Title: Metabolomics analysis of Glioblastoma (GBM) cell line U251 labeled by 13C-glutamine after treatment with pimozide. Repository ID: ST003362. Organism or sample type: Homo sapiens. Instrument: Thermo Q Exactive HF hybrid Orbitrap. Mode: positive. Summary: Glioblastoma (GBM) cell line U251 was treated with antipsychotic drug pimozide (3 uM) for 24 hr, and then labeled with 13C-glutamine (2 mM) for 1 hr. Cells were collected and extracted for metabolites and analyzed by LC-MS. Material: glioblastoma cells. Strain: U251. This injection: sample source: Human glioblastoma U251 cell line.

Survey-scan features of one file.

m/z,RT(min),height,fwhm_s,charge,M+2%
160.075,10.81,1.8e5,4,-,-
287.089,10.82,7.5e5,86,-,-
419.163,10.83,1.8e5,27,-,-
135.101,10.84,3.1e5,4,-,-
66.548,10.86,1.8e5,4,-,-
136.062,10.86,9.0e5,4,-,-
261.130,10.90,1.0e6,7,1,-
277.104,10.90,5.1e5,7,-,-
297.201,10.90,2.1e5,7,-,-
102.091,10.90,2.7e5,6,-,-
270.190,10.90,1.9e5,3,-,-
61.028,10.92,4.1e5,60,-,-
270.154,10.97,4.8e5,7,-,-
253.128,10.97,3.2e5,7,-,-
275.110,10.97,3.0e5,4,-,-
401.153,11.06,1.6e5,27,-,-
261.144,11.07,2.4e5,3,1,-
410.229,11.07,2.1e5,2,-,-
214.050,11.15,3.4e5,3,-,-
222.112,11.15,2.0e5,373,-,-
150.058,11.15,1.5e5,3,-,-
144.065,11.15,4.5e5,4,-,-
230.024,11.16,1.9e5,4,-,-
192.069,11.16,1.1e6,4,1,-
304.132,11.16,2.1e5,3,-,-
131.081,11.16,1.6e5,161,-,-
233.102,11.17,3.1e5,3,-,-
523.998,11.17,2.1e5,107,-,-
343.114,11.17,1.7e5,87,-,-
116.098,11.17,1.9e5,2,-,-
250.128,11.18,1.6e5,2,-,-
136.073,11.19,6.5e5,4,-,-
115.088,11.19,3.9e5,4,-,-
104.070,11.19,2.2e5,87,-,-
172.144,11.19,4.1e5,4,-,-
96.080,11.19,3.7e5,4,-,-
157.974,11.19,2.1e5,35,-,-
60.064,11.20,4.1e5,311,-,-
147.162,11.21,4.6e5,24,-,-
196.154,11.22,2.2e5,5,-,-
60.056,11.22,4.9e5,12,-,-
179.127,11.22,4.3e5,5,-,-
201.110,11.22,3.0e5,7,-,-
130.142,11.24,3.0e5,26,-,-
246.126,11.25,2.5e5,3,-,-
199.001,11.25,2.2e5,37,-,-
182.154,11.34,2.5e5,16,-,-
258.662,11.34,1.8e5,5,-,-
178.134,11.38,5.7e5,8,-,-
142.159,11.38,2.5e5,19,-,-
479.734,11.39,2.1e5,3,-,-
240.143,11.40,4.7e5,10,-,-
223.117,11.40,3.7e5,10,-,-
314.180,11.41,1.7e5,7,-,-
215.089,11.42,2.3e5,5,-,-
244.154,11.43,4.3e5,4,1,-
179.127,11.45,2.3e5,3,-,-
173.080,11.45,2.9e5,4,-,-
213.073,11.46,5.6e5,3,-,-
229.047,11.46,1.7e5,4,-,-
178.107,11.49,6.1e5,4,-,-
116.070,11.50,5.9e5,4,-,-
164.091,11.50,2.5e5,107,-,-
305.156,11.51,5.0e5,4,1,-
321.130,11.51,2.5e5,4,-,-
226.164,11.51,1.7e5,6,-,-
209.138,11.52,3.5e5,6,-,-
279.685,11.53,2.0e5,6,2,-
357.130,11.58,2.3e5,87,-,-
299.088,11.61,3.8e5,75,-,-
211.094,11.62,1.7e5,58,-,-
283.094,11.62,1.6e5,86,-,-
314.180,11.62,7.8e5,4,1,-
568.290,11.66,1.9e5,3,-,-
196.094,11.74,2.0e5,4,-,-
156.102,11.74,1.6e5,5,-,-
174.112,11.75,2.0e5,5,-,-
246.123,11.78,7.4e5,7,-,-
301.104,11.80,2.3e5,86,-,-
125.059,11.93,2.3e5,44,-,-
220.118,11.95,2.6e5,4,-,-
124.076,11.95,2.2e5,94,-,-
60.057,11.97,1.5e5,75,-,-
218.138,11.99,2.7e5,56,-,-
209.078,11.99,2.1e5,9,-,-
225.052,12.00,1.6e5,19,-,-
246.170,12.06,7.8e5,4,1,-
327.200,12.06,3.8e5,3,1,-
421.207,12.06,1.8e5,2,-,-
144.102,12.06,1.9e5,19,-,-
238.164,12.06,3.6e5,5,-,-
205.154,12.09,2.4e5,18,-,-
252.144,12.09,8.2e5,8,-,-
235.117,12.09,2.3e5,8,-,-
257.099,12.09,1.7e5,8,-,-
220.118,12.11,4.1e5,4,-,-
120.102,12.11,2.2e5,148,-,-
242.099,12.12,1.6e5,4,-,-
155.154,12.16,3.2e5,16,-,-
284.170,12.16,9.5e5,4,-,-
358.206,12.18,2.9e5,3,-,-
254.159,12.19,2.2e5,5,-,-
237.133,12.19,2.0e5,5,-,-
831.916,12.19,2.4e5,3,-,-
472.275,12.19,1.7e5,5,1,-
832.083,12.19,2.1e5,3,-,-
190.089,12.20,1.5e5,3,-,-
709.788,12.20,9.1e5,3,-,-
831.583,12.20,2.2e5,3,-,-
710.075,12.20,1.1e6,3,-,-
710.361,12.20,5.3e5,3,-,-
709.645,12.20,3.8e5,3,1,-
314.268,12.20,1.5e5,23,-,-
827.754,12.21,6.2e5,3,-,-
710.504,12.21,2.8e5,3,-,-
621.441,12.21,1.9e5,2,-,-
710.218,12.21,8.8e5,3,-,-
831.749,12.21,3.1e5,3,-,-
621.315,12.21,1.9e5,2,-,-
270.191,12.21,1.8e5,4,-,-
500.271,12.23,2.1e5,3,-,-
228.099,12.23,2.9e5,20,-,-
161.596,12.24,1.0e6,13,2,-
161.100,12.24,6.9e5,13,-,-
191.127,12.26,2.3e5,11,-,-
419.161,12.26,1.8e5,2,-,-
431.164,12.26,1.6e5,8,-,-
208.154,12.26,1.5e5,11,-,-
343.115,12.27,1.5e5,8,-,-
357.129,12.27,2.0e5,8,-,-
259.201,12.29,2.0e5,3,-,-
345.130,12.29,3.8e5,24,-,-
421.254,12.29,1.7e5,18,-,-
283.094,12.30,1.8e5,8,-,-
287.089,12.31,5.3e5,8,-,-
311.145,12.31,1.9e5,8,-,-
301.104,12.31,2.1e5,9,-,-
313.106,12.33,1.5e5,9,-,-
365.227,12.34,2.5e5,19,-,-
210.170,12.36,4.7e5,5,-,-
190.089,12.41,5.3e5,4,1,-
280.263,12.41,3.8e5,75,-,-
296.258,12.41,3.4e5,42,-,-
229.104,12.41,2.8e5,4,-,-
217.107,12.41,2.1e5,4,-,-
252.144,12.41,1.5e5,4,-,-
257.099,12.42,4.9e5,3,1,-
623.367,12.42,1.9e5,3,2,-
313.143,12.45,1.8e5,10,-,-
824.091,12.45,1.9e5,3,-,-
706.222,12.46,2.4e5,3,-,-
823.592,12.46,4.7e5,3,3,-
705.936,12.46,2.1e5,3,-,-
706.080,12.46,2.5e5,3,-,-
706.366,12.46,2.0e5,3,-,-
823.425,12.46,4.0e5,3,3,-
279.159,12.47,2.1e5,85,-,-
283.282,12.47,1.7e5,7,-,-
282.278,12.48,8.1e5,7,-,-
385.183,12.48,2.3e5,17,-,-
392.227,12.48,2.1e5,14,-,-
401.152,12.48,1.5e5,8,-,-
417.150,12.48,1.5e5,7,-,-
454.263,12.49,1.8e5,11,-,-
375.141,12.49,1.8e5,10,-,-
459.222,12.49,1.8e5,11,-,-
489.230,12.49,1.5e5,8,-,-
318.190,12.49,3.6e5,17,-,-
410.237,12.49,2.8e5,9,-,-
274.164,12.49,2.8e5,25,-,-
377.227,12.49,2.3e5,19,-,-
419.165,12.49,1.8e5,8,-,-
785.762,12.49,1.7e5,2,3,-
408.221,12.49,1.7e5,6,-,-
362.216,12.49,1.7e5,14,-,-
179.106,12.49,1.7e5,34,-,-
320.205,12.49,1.7e5,16,-,-
439.264,12.49,1.6e5,10,-,-
394.243,12.49,1.5e5,12,-,-
336.201,12.49,6.2e5,10,1,-
334.185,12.49,3.3e5,10,-,-
113.059,12.49,2.9e5,15,-,-
419.188,12.49,2.7e5,2,-,-
211.133,12.49,1.6e5,42,-,-
274.274,12.49,1.6e5,3,-,-
167.106,12.49,1.6e5,90,-,-
213.112,12.49,1.5e5,44,-,-
101.059,12.49,3.5e5,18,-,-
380.227,12.49,3.4e5,8,-,-
227.127,12.49,2.9e5,40,-,-
155.106,12.49,2.7e5,87,-,-
181.122,12.49,2.1e5,11,-,-
127.075,12.49,1.7e5,20,-,-
348.200,12.50,2.0e5,16,-,-
378.210,12.50,1.6e5,14,-,-
125.096,12.50,1.5e5,8,-,-
288.179,12.50,1.5e5,17,-,-
262.164,12.50,5.2e5,24,-,-
396.221,12.50,2.3e5,7,-,-
276.180,12.50,2.0e5,21,-,-
354.211,12.50,3.8e5,10,-,-
306.190,12.50,3.1e5,72,-,-
171.101,12.50,3.0e5,30,-,-
304.175,12.50,2.7e5,31,-,-
428.248,12.50,2.0e5,7,-,-
245.138,12.50,1.7e5,12,-,-
111.080,12.51,5.2e5,27,-,-
172.133,12.51,4.1e5,14,-,-
414.232,12.51,3.7e5,4,1,-
95.085,12.51,3.5e5,89,-,-
477.232,12.51,2.4e5,6,-,-
338.217,12.51,2.2e5,16,-,-
313.161,12.51,2.0e5,19,-,-
131.070,12.51,1.9e5,16,-,-
393.223,12.51,1.9e5,19,-,-
165.090,12.51,1.9e5,16,-,-
343.172,12.51,1.8e5,15,-,-
97.065,12.51,8.8e5,90,1,-
329.156,12.51,6.9e5,16,1,-
278.159,12.51,6.5e5,8,-,-
361.125,12.51,6.4e5,7,1,-
391.283,12.51,6.1e5,7,1,11
352.195,12.51,5.4e5,6,1,-
340.195,12.51,5.0e5,5,-,-
373.124,12.51,4.1e5,8,1,-
324.201,12.51,3.9e5,7,1,-
435.161,12.51,3.7e5,6,1,-
341.156,12.51,3.1e5,17,-,-
141.091,12.51,2.9e5,168,-,-
109.101,12.51,2.8e5,77,-,-
426.233,12.51,2.7e5,5,1,-
398.237,12.51,2.7e5,7,1,-
188.128,12.51,2.5e5,63,-,-
149.023,12.51,2.4e5,11,-,-
371.314,12.51,2.2e5,4,-,-
447.160,12.51,2.1e5,6,-,-
381.224,12.51,2.0e5,19,-,-
431.189,12.51,2.0e5,3,-,-
401.179,12.51,1.6e5,8,-,-
493.225,12.51,1.5e5,4,-,-
183.101,12.51,5.5e5,113,-,-
290.159,12.51,4.5e5,12,-,-
299.089,12.51,3.4e5,13,-,-
121.101,12.51,2.2e5,44,-,-
187.096,12.51,1.6e5,86,-,-
371.167,12.51,1.5e5,8,-,-
197.117,12.51,1.5e5,51,-,-
169.086,12.51,8.9e5,133,-,-
115.075,12.51,4.3e5,41,-,-
292.175,12.51,4.2e5,12,-,-
419.193,12.51,3.7e5,4,1,-
109.065,12.51,3.4e5,80,-,-
153.091,12.51,3.0e5,53,-,-
359.167,12.51,3.0e5,7,1,-
139.075,12.51,2.8e5,120,-,-
327.140,12.51,2.1e5,18,-,-
509.198,12.51,1.8e5,5,-,-
488.269,12.51,1.6e5,4,-,-
294.190,12.51,1.6e5,7,-,-
241.143,12.51,1.6e5,8,-,-
204.123,12.52,5.6e5,112,-,-
99.044,12.52,4.7e5,56,-,-
357.151,12.52,4.1e5,9,1,-
280.175,12.52,3.2e5,7,1,-
266.159,12.52,2.9e5,6,-,-
415.194,12.52,2.3e5,11,-,-
364.195,12.52,1.8e5,8,-,-
366.210,12.52,2.5e5,11,-,-
297.130,12.52,2.0e5,25,-,-
248.149,12.52,2.4e5,13,-,-
457.270,12.52,2.1e5,5,-,-
350.216,12.52,1.7e5,15,-,-
441.296,12.52,3.1e5,5,1,-
477.368,12.52,2.5e5,4,-,-
170.117,12.52,2.3e5,33,-,-
345.151,12.53,8.2e5,9,1,-
403.194,12.53,3.8e5,11,1,-
271.115,12.53,7.2e5,13,1,-
287.147,12.53,1.7e5,15,-,-
285.130,12.53,4.0e5,14,-,-
231.099,12.53,1.8e5,10,-,-
295.114,12.53,1.6e5,14,-,-
303.141,12.53,1.6e5,8,-,-
283.115,12.53,3.8e5,15,-,-
269.136,12.53,2.7e5,22,-,-
431.190,12.53,1.5e5,7,-,-
210.110,12.54,2.0e5,15,-,-
117.091,12.55,3.9e5,10,-,-
721.503,12.56,6.9e5,6,1,14
664.455,12.56,3.8e5,7,1,-
239.126,12.56,2.4e5,8,-,-
682.483,12.56,1.8e5,8,-,-
663.451,12.57,8.0e5,7,-,-
681.479,12.57,7.4e5,7,-,-
144.982,12.57,2.6e5,17,-,-
685.431,12.57,2.1e5,7,-,-
694.491,12.58,2.1e5,7,1,-
271.079,12.60,1.7e5,4,-,-
131.162,12.61,3.3e5,15,-,-
229.104,12.61,5.8e5,4,-,-
224.185,12.63,1.7e5,9,-,-
272.185,12.63,3.2e5,5,1,-
617.782,12.63,2.2e5,2,2,-
539.292,12.64,1.5e5,2,3,-
216.129,12.65,1.6e5,4,-,-
234.133,12.66,1.9e5,21,-,-
402.232,12.67,3.5e5,3,1,-
267.120,12.68,3.3e5,18,-,-
262.128,12.71,3.9e5,4,-,-
284.110,12.71,4.4e5,3,1,-
268.175,12.73,7.5e5,4,1,-
209.078,12.78,2.5e5,5,-,-
229.104,12.79,1.1e6,7,1,-
328.196,12.79,6.9e5,3,1,-
314.216,12.79,1.5e5,3,1,-
282.190,12.81,1.1e6,4,1,-
254.102,12.86,5.3e5,3,1,-
276.084,12.86,5.0e5,3,1,-
232.154,12.86,2.3e5,16,-,-
563.315,12.86,3.6e5,4,2,-
298.186,12.87,5.2e5,3,1,-
61.040,12.87,1.6e5,183,-,-
155.974,12.89,2.6e5,54,-,-
239.089,12.89,1.9e5,25,-,-
605.338,12.91,1.6e5,4,3,-
461.254,12.93,2.4e5,3,1,-
111.117,12.97,2.0e5,4,1,-
511.761,12.97,1.7e5,2,2,-
184.169,13.01,3.1e5,8,1,-
182.154,13.02,1.6e5,16,-,-
275.015,13.06,1.6e5,4,-,-
566.303,13.06,3.2e5,2,2,-
267.120,13.07,4.6e5,6,-,-
262.165,13.07,3.1e5,7,-,-
276.180,13.07,2.1e5,7,-,-
245.138,13.07,1.9e5,6,-,-
340.259,13.08,4.8e5,3,-,-
713.392,13.09,1.8e5,2,3,-
446.259,13.10,2.7e5,3,1,-
495.766,13.13,3.0e5,2,2,-
774.140,13.14,2.2e5,3,2,-
199.095,13.16,1.8e5,16,-,-
211.095,13.19,2.5e5,27,-,-
560.798,13.21,5.5e5,2,2,-
290.159,13.21,5.4e5,8,1,-
295.114,13.21,4.0e5,7,1,-
304.175,13.21,2.6e5,10,-,-
74.060,13.22,2.3e5,192,-,-
302.159,13.23,1.6e5,7,1,-
187.096,13.26,1.7e5,4,-,-
256.154,13.26,2.6e5,3,1,-
204.123,13.27,2.7e5,5,-,-
125.096,13.27,1.7e5,4,-,-
142.122,13.27,5.5e5,3,1,-
224.074,13.27,3.6e5,4,-,-
153.091,13.27,2.9e5,13,1,-
124.112,13.27,2.8e5,3,1,-
219.170,13.27,2.2e5,3,1,-
226.084,13.27,1.8e5,3,-,-
107.085,13.27,1.8e5,5,-,-
209.078,13.27,3.4e5,4,-,-
717.922,13.28,1.5e5,3,1,-
529.985,13.29,2.0e5,100,-,-
253.141,13.30,3.9e5,5,1,-
155.106,13.30,2.4e5,6,-,-
372.222,13.33,3.4e5,3,1,-
466.746,13.35,2.1e5,2,2,-
269.136,13.36,2.3e5,8,-,-
312.201,13.37,5.0e5,3,-,-
239.089,13.37,1.8e5,4,1,-
213.112,13.38,3.7e5,17,-,-
233.149,13.38,3.6e5,9,-,-
215.139,13.40,7.8e5,10,1,-
199.130,13.40,2.3e5,6,-,-
342.211,13.43,2.7e5,3,1,-
255.132,13.43,2.6e5,9,-,-
123.117,13.43,1.6e5,10,-,-
237.169,13.46,8.7e5,4,-,-
490.285,13.49,1.7e5,3,1,-
185.117,13.53,1.9e5,4,1,-
326.216,13.54,1.9e5,3,1,-
340.196,13.57,4.6e5,3,1,-
260.149,13.58,3.2e5,27,1,-
814.744,13.60,1.5e5,2,-,-
499.803,13.60,9.3e5,2,2,-
815.078,13.60,2.1e5,3,-,-
271.115,13.62,4.6e5,12,1,-
170.096,13.64,1.9e5,9,-,-
295.115,13.66,2.0e5,5,1,-
607.345,13.66,2.3e5,2,1,8
313.161,13.67,1.6e5,5,1,-
283.115,13.68,2.5e5,15,1,-
278.159,13.68,1.9e5,15,-,-
276.126,13.68,3.5e5,3,-,-
69.045,13.69,2.5e5,74,-,-
139.075,13.70,2.9e5,17,-,-
548.788,13.70,1.6e5,5,2,-
263.084,13.78,3.9e5,10,-,-
654.340,13.79,1.8e5,3,1,-
654.006,13.79,1.7e5,3,1,-
